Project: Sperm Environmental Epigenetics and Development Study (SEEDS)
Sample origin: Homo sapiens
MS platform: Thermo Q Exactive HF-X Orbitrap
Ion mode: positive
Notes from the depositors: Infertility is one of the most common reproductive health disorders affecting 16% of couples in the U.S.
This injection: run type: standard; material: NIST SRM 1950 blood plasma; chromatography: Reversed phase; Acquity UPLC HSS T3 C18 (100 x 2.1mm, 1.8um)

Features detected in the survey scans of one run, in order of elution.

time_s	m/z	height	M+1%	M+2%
713	221.0117	2.7e5	-	-
713	134.0380	2.6e5	-	-
713	91.9565	2.4e5	-	-
713	101.1074	2.3e5	-	-
718	128.1072	2.5e5	-	-
718	158.0127	1.9e5	-	-
721	342.2640	1.3e6	-	-
721	149.0028	3.8e5	-	-
723	157.1225	3.1e6	-	-
723	247.1304	1.1e6	-	-
723	164.9909	3.9e5	-	-
723	166.9817	2.4e5	-	-
724	138.9899	3.0e5	-	-
724	253.1774	2.8e5	-	-
726	183.0806	7.9e6	-	-
726	167.1066	5.3e5	-	-
726	105.0336	4.6e5	-	-
726	165.9812	2.3e5	-	-
727	299.1390	5.5e5	-	-
727	145.0496	4.9e5	-	-
727	158.0966	2.6e5	-	-
727	151.0016	2.4e5	-	-
729	75.0999	2.0e5	-	-
730	211.1305	2.0e6	-	-
730	253.1409	1.6e6	-	-
730	239.1254	1.4e6	-	-
730	263.1253	5.4e5	-	-
730	225.1466	4.8e5	-	-
732	265.1410	2.2e6	-	-
732	141.0909	2.7e5	-	-
732	138.9518	2.3e5	-	-
733	193.1201	1.6e6	-	-
733	223.1669	1.1e6	-	-
733	167.1066	8.2e5	-	-
733	251.1253	5.7e5	-	-
733	257.1147	5.2e5	-	-
733	351.2141	3.0e5	-	-
733	143.0680	2.4e5	-	-
733	138.0533	2.4e5	-	-
733	125.0599	2.3e5	-	-
735	235.1306	6.0e6	-	-
735	195.1382	2.9e6	-	-
735	209.1538	2.0e6	-	-
735	227.1643	1.7e6	-	-
735	427.2670	1.0e6	-	-
735	121.1014	7.8e5	-	-
735	167.1432	4.8e5	-	-
735	183.1746	3.5e5	-	-
737	147.1201	7.6e5	-	-
737	239.0761	2.9e5	-	-
737	153.0436	2.4e5	-	-
737	279.9553	2.1e5	-	-
738	255.1567	9.5e6	-	-
738	263.0562	4.9e6	6	9
738	171.1381	1.1e6	-	-
738	194.1178	7.4e5	-	-
738	214.2530	4.4e5	-	-
738	214.9670	2.8e5	-	-
738	193.0120	2.6e5	-	-
738	318.9572	2.5e5	-	-
738	178.0293	2.3e5	-	-
738	177.0214	2.3e5	-	-
738	98.0602	2.2e5	-	-
738	187.0943	1.9e5	-	-
740	223.1306	1.3e6	-	-
740	213.1487	7.8e5	-	-
740	149.0018	3.2e5	-	-
740	154.1228	2.5e5	-	-
740	146.1178	2.3e5	-	-
741	122.9750	7.8e6	-	-
741	91.0391	6.5e6	-	-
741	151.0732	2.3e5	-	-
741	176.1283	2.3e5	-	-
743	331.0022	4.3e6	-	-
743	131.0106	2.7e6	-	-
743	252.9972	1.5e6	-	-
743	260.0009	1.1e6	-	-
743	354.9814	1.0e6	-	-
743	264.0557	7.1e5	-	-
743	128.9798	2.9e5	-	-
743	162.9502	2.9e5	-	-
743	124.0395	2.9e5	-	-
744	219.0541	5.8e5	-	-
744	152.9856	3.1e5	-	-
744	118.0687	2.7e5	-	-
746	233.0433	5.5e5	-	-
746	170.0966	4.6e5	-	-
746	118.9903	4.0e5	-	-
746	247.0590	2.2e5	-	-
746	110.0601	2.2e5	-	-
746	128.9639	2.2e5	-	-
747	263.1254	9.5e6	-	-
747	181.1225	4.8e6	-	-
747	246.1524	1.4e6	-	-
747	277.0719	1.1e6	-	-
747	241.1432	1.1e6	-	-
747	180.0284	9.9e5	-	-
747	119.9870	7.4e5	-	-
747	209.0334	6.3e5	-	-
747	123.0034	3.4e5	-	-
747	325.0267	3.0e5	-	-
747	192.9908	2.8e5	-	-
747	179.0229	2.8e5	-	-
747	210.0186	2.6e5	-	-
747	203.9934	2.3e5	-	-
749	138.9519	2.9e5	-	-
749	213.1850	2.2e5	-	-
749	164.9471	2.2e5	-	-
750	299.1830	3.0e6	-	-
750	277.1411	6.2e5	-	-
750	164.9897	3.8e5	-	-
752	271.1880	1.0e6	-	-
753	185.1538	3.4e5	-	-
755	295.2269	5.9e6	-	-
755	219.1382	2.2e6	-	-
755	183.1381	3.7e5	-	-
755	113.0962	2.1e5	-	-
757	237.1462	9.3e6	-	-
757	134.9966	7.2e6	-	-
757	172.9790	2.6e6	-	-
757	309.2036	1.4e6	-	-
757	139.0750	1.2e6	-	-
757	100.0839	1.0e6	-	-
757	127.1120	9.4e5	-	-
757	147.1201	3.2e5	-	-
757	162.9502	2.3e5	-	-
758	244.2636	5.4e6	-	-
758	318.1758	1.8e6	-	-
758	365.1637	1.2e6	-	-
758	296.2198	7.2e5	-	-
758	182.9507	2.7e5	-	-
758	141.1275	2.3e5	-	-
758	195.0630	2.2e5	-	-
758	194.1178	2.1e5	-	-
760	149.9976	5.4e6	-	-
760	331.2479	3.5e6	-	-
760	313.2373	2.0e6	-	-
760	193.1224	6.3e5	-	-
760	126.9817	5.9e5	-	-
760	307.1880	5.4e5	-	-
760	167.1068	4.0e5	-	-
760	142.9495	3.2e5	-	-
760	176.1283	2.4e5	-	-
760	187.0943	2.4e5	-	-
761	414.3005	2.9e6	-	-
761	249.1461	2.0e6	-	-
761	176.9746	1.1e6	-	-
761	183.0271	6.8e5	-	-
761	152.0059	6.2e5	-	-
761	178.0106	3.3e5	-	-
761	119.0858	3.1e5	-	-
761	239.0762	2.6e5	-	-
761	193.0120	2.5e5	-	-
761	105.0700	2.5e5	-	-
761	144.9484	2.4e5	-	-
761	179.1045	2.3e5	-	-
761	161.0015	2.2e5	-	-
763	167.0704	9.2e6	-	-
763	253.1411	2.7e6	-	-
763	174.9757	1.7e6	-	-
763	116.9841	1.5e6	-	-
763	143.1069	1.1e6	-	-
763	152.0087	9.3e5	-	-
763	211.1309	3.8e5	-	-
763	128.1072	2.6e5	-	-
764	311.0802	2.3e6	-	-
764	149.0599	2.3e6	-	-
764	164.9894	4.6e5	-	-
764	185.0314	3.4e5	-	-
766	317.1725	9.4e6	-	-
766	251.1254	2.8e5	-	-
766	110.0603	2.2e5	-	-
767	209.1538	2.6e6	-	-
767	144.9810	2.6e6	-	-
767	187.9713	4.0e5	-	-
767	225.1462	3.9e5	-	-
767	143.0680	3.0e5	-	-
767	107.0493	2.9e5	-	-
767	163.0281	2.8e5	-	-
767	141.0026	2.7e5	-	-
769	140.9526	5.3e5	-	-
769	255.9697	3.3e5	-	-
769	151.0018	2.7e5	-	-
769	190.9781	2.7e5	-	-
769	236.0717	2.6e5	-	-
769	214.9670	2.4e5	-	-
769	187.0644	2.4e5	-	-
770	244.2637	4.6e6	13	-
773	103.9782	1.8e6	-	-
773	267.1567	1.2e6	-	-
773	167.1063	3.2e5	-	-
775	277.1410	6.4e5	-	-
775	182.0418	5.7e5	-	-
775	197.1538	4.5e5	-	-
775	154.1228	2.2e5	-	-
775	138.0529	2.0e5	-	-
777	349.1987	1.6e6	-	-
777	209.1539	5.7e5	-	-
777	263.1617	3.6e5	-	-
777	124.0396	2.6e5	-	-
777	155.0317	2.4e5	-	-
777	188.9792	2.3e5	-	-
777	152.9856	2.2e5	-	-
777	138.0551	2.1e5	-	-
777	170.0966	2.1e5	-	-
777	139.0831	2.0e5	-	-
778	103.0068	4.4e6	-	-
778	91.9565	2.5e5	-	-
778	136.1124	2.0e5	-	-
780	129.1276	2.8e6	-	-
780	279.1566	1.2e6	-	-
780	158.0127	2.8e5	-	-
780	237.1823	2.2e5	-	-
781	253.1411	2.3e6	-	-
781	149.0158	9.7e5	-	-
781	152.0708	3.3e5	-	-
781	118.1251	3.3e5	-	-
781	162.9502	2.1e5	-	-
783	122.9750	9.2e6	-	-
783	134.9966	7.2e6	-	-
783	177.0072	6.3e6	-	-
783	136.0045	3.4e6	-	-
783	199.0579	2.6e5	-	-
783	173.9617	2.5e5	-	-
783	187.0943	2.5e5	-	-
784	283.1881	6.2e6	-	-
784	251.1619	3.2e6	-	-
784	243.1957	2.6e6	-	-
784	225.1463	1.7e6	-	-
784	211.1695	7.5e5	-	-
784	193.1590	7.1e5	-	-
784	241.9904	5.0e5	-	-
784	192.9908	2.5e5	-	-
784	183.1746	2.4e5	-	-
784	185.0661	2.2e5	-	-
786	111.1170	6.1e6	-	-
786	199.1695	5.5e6	-	-
786	253.1800	4.8e6	-	-
786	197.1175	2.9e6	-	-
786	217.1800	1.6e6	-	-
786	237.1462	1.4e6	-	-
786	301.1324	1.4e6	-	-
786	333.1585	1.1e6	-	-
786	139.0699	7.8e5	-	-
786	226.9620	4.0e5	-	-
786	237.1098	3.0e5	-	-
786	137.0964	2.9e5	-	-
786	141.1276	2.6e5	-	-
786	258.9882	2.4e5	-	-
786	288.0324	2.3e5	-	-
786	173.0069	2.2e5	-	-
787	149.0233	4.0e6	-	-
787	163.0392	2.3e6	-	-
787	207.1357	2.0e6	-	-
787	181.0497	1.7e6	-	-
787	185.9742	1.1e6	-	-
787	185.1538	7.2e5	-	-
787	269.1722	5.5e5	-	-
787	109.0762	2.9e5	-	-
787	198.0073	2.4e5	-	-
787	156.9989	2.4e5	-	-
787	141.0027	2.0e5	-	-
789	305.1724	6.2e5	-	-
791	277.1773	8.1e5	-	-
791	127.0755	3.3e5	-	-
791	105.0398	2.8e5	-	-
791	200.0091	2.2e5	-	-
791	154.1228	2.0e5	-	-
792	148.0023	3.6e5	-	-
792	129.1025	2.2e5	-	-
792	146.1178	2.0e5	-	-
794	195.1382	5.7e6	-	-
795	228.1959	2.6e6	-	-
795	316.2847	1.6e6	-	-
795	221.1513	7.5e5	-	-
797	296.2197	3.6e6	-	-
797	143.0340	2.4e5	-	-
798	256.2271	3.5e6	-	-
798	295.2268	3.1e6	-	-
798	310.2353	2.5e6	-	-
798	197.1538	5.8e5	-	-
800	223.1327	2.1e6	-	-
800	164.9909	5.2e5	-	-
800	202.0469	4.2e5	-	-
800	167.1066	3.4e5	-	-
800	195.0631	2.8e5	-	-
800	293.1722	2.5e5	-	-
800	153.0436	2.0e5	-	-
801	311.2192	7.8e6	15	-
801	306.2638	9.4e5	-	-
801	294.9199	3.0e5	-	-
801	123.0130	2.1e5	-	-
803	153.1275	6.4e6	-	-
803	168.0307	4.5e5	-	-
804	109.1013	5.4e6	-	-
804	95.0856	4.8e6	-	-
804	121.1013	4.2e6	-	-
804	107.0857	3.3e6	-	-
804	255.2317	2.7e6	-	-
804	105.0700	1.9e6	-	-
804	97.0649	1.7e6	-	-
804	243.1357	1.6e6	-	-
804	125.0963	1.5e6	-	-
804	93.0700	1.2e6	-	-
804	251.1980	1.1e6	-	-
804	247.0589	4.8e5	-	-
804	141.0911	4.2e5	-	-
804	113.0962	3.7e5	-	-
804	124.0395	2.7e5	-	-
806	237.1462	6.1e6	-	-
806	269.1723	1.7e6	-	-
806	233.0697	1.5e6	-	-
806	137.1327	1.1e6	-	-
806	265.1772	9.0e5	-	-
806	139.0425	4.7e5	-	-
806	213.1850	4.1e5	-	-
806	171.9793	4.0e5	-	-
806	288.0322	3.3e5	-	-
806	118.1250	3.0e5	-	-
806	227.0062	2.2e5	-	-
806	200.0091	2.2e5	-	-
808	283.1877	3.8e5	-	-
808	166.9812	3.7e5	-	-
808	187.9823	2.9e5	-	-
809	161.1326	3.2e6	-	-
809	239.1273	1.2e6	-	-
809	215.0524	3.6e5	-	-
809	201.1098	2.6e5	-	-
809	327.0081	2.6e5	-	-
811	347.1254	4.7e6	-	-
811	210.0185	2.5e5	-	-
812	109.1013	6.3e6	-	-
812	95.0856	5.2e6	-	-
812	121.1013	4.8e6	-	-
812	107.0856	4.3e6	-	-
812	151.1483	3.6e6	-	-
812	149.1327	3.6e6	-	-
812	241.2162	3.5e6	-	-
812	167.1431	3.4e6	-	-
812	91.0543	3.3e6	-	-
812	139.1118	3.0e6	-	-
812	119.0857	2.4e6	-	-
812	105.0700	1.9e6	-	-
812	97.0649	1.7e6	-	-
812	125.0963	1.6e6	-	-
812	93.0700	1.3e6	-	-
812	94.0414	1.0e6	-	-
812	111.0806	9.2e5	-	-
812	227.2006	7.6e5	-	-
812	181.1589	4.9e5	-	-
813	221.1173	4.4e6	-	-
813	161.0962	1.9e6	-	-
813	154.1228	3.3e5	-	-
815	241.1774	4.4e6	-	-
815	272.2948	2.5e6	-	-
815	209.1537	1.3e6	-	-
817	185.1538	2.2e6	-	-
817	414.3005	1.6e6	-	-
817	314.3054	1.2e6	-	-
817	173.9616	2.6e5	-	-
818	293.2087	9.6e6	-	-
818	164.9889	4.8e5	-	-
820	350.9875	4.3e5	-	-
820	100.9321	2.8e5	-	-
820	255.9696	2.7e5	-	-
820	167.0496	2.4e5	-	-
820	137.0661	2.3e5	-	-
821	138.9836	1.2e6	-	-
821	235.1669	6.6e5	-	-
821	222.9946	6.2e5	-	-
821	169.0836	5.5e5	-	-
821	274.0166	4.3e5	-	-
821	223.1668	3.9e5	-	-
821	248.9374	3.5e5	-	-
821	116.9882	3.5e5	-	-
821	195.0630	2.9e5	-	-
821	267.1564	2.6e5	-	-
821	258.9882	2.6e5	-	-
821	185.0661	2.5e5	-	-
821	158.0966	2.4e5	-	-
821	219.1744	2.3e5	-	-
823	134.9966	6.1e6	-	-
823	166.9810	4.5e5	-	-
823	151.0018	2.8e5	-	-
823	118.0687	2.4e5	-	-
823	129.1024	2.3e5	-	-
823	141.1275	2.0e5	-	-
824	133.0348	7.7e6	12	47
824	272.2948	2.6e6	-	-
824	332.3312	9.2e5	-	-
824	216.0190	4.3e5	-	-
824	187.9822	3.2e5	-	-
824	199.0579	2.6e5	-	-
824	158.0127	2.0e5	-	-
826	293.2087	8.7e6	-	-
826	201.0435	4.9e6	-	-
826	331.1879	4.7e6	-	-
826	291.1954	2.8e6	-	-
826	267.1929	1.1e6	-	-
826	188.9792	3.1e5	-	-
